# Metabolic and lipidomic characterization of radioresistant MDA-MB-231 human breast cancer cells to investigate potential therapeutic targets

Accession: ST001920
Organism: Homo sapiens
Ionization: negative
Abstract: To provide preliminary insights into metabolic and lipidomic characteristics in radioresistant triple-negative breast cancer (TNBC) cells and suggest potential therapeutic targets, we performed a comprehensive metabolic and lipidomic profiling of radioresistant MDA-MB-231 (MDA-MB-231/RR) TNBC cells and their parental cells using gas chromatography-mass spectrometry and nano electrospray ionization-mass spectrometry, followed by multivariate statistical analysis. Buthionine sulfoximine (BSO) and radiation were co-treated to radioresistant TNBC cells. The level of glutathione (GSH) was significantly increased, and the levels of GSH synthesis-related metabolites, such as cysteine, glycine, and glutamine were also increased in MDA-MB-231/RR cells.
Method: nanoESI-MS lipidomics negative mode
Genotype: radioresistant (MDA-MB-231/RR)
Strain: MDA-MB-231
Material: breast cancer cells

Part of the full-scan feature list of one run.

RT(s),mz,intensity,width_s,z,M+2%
53,594.8,8.3e3,3,-,-
53,564.9,1.2e4,8,-,-
53,585.2,1.2e4,2,-,-
53,584.5,1.1e4,2,-,-
53,535.1,7.8e3,4,-,-
53,594.1,1.3e4,9,-,-
53,616.0,9.0e3,7,-,-
53,788.2,1.2e4,4,-,-
53,565.6,9.2e3,4,-,-
53,586.6,8.0e3,11,-,-
53,596.3,7.4e3,3,-,-
54,586.2,8.8e3,20,-,-
54,760.2,9.2e3,9,-,-
54,584.8,1.5e4,20,-,-
54,563.5,1.2e4,1,-,-
54,563.0,1.8e4,12,-,-
54,596.2,7.6e3,10,-,-
54,610.2,7.3e3,5,-,-
54,566.2,8.8e3,3,-,-
55,787.5,1.0e4,11,-,-
55,807.8,9.4e3,24,-,-
55,565.0,1.1e4,7,-,-
55,562.6,1.0e4,1,-,-
55,885.6,1.0e4,3,-,-
55,578.1,7.2e3,10,-,-
55,747.5,7.7e3,6,-,-
55,608.9,7.2e3,5,-,-
55,584.3,9.4e3,3,-,-
55,536.9,1.0e4,4,1,-
55,535.1,1.0e4,3,-,-
56,786.1,1.5e4,13,-,-
56,564.4,1.2e4,2,-,-
56,885.5,1.0e4,7,-,-
56,616.1,7.5e3,6,-,-
56,586.3,7.4e3,3,-,-
56,535.0,7.6e3,4,-,-
56,565.9,9.4e3,6,-,-
57,563.2,1.5e4,1,-,-
57,585.3,1.2e4,4,-,-
57,584.5,1.1e4,7,-,-
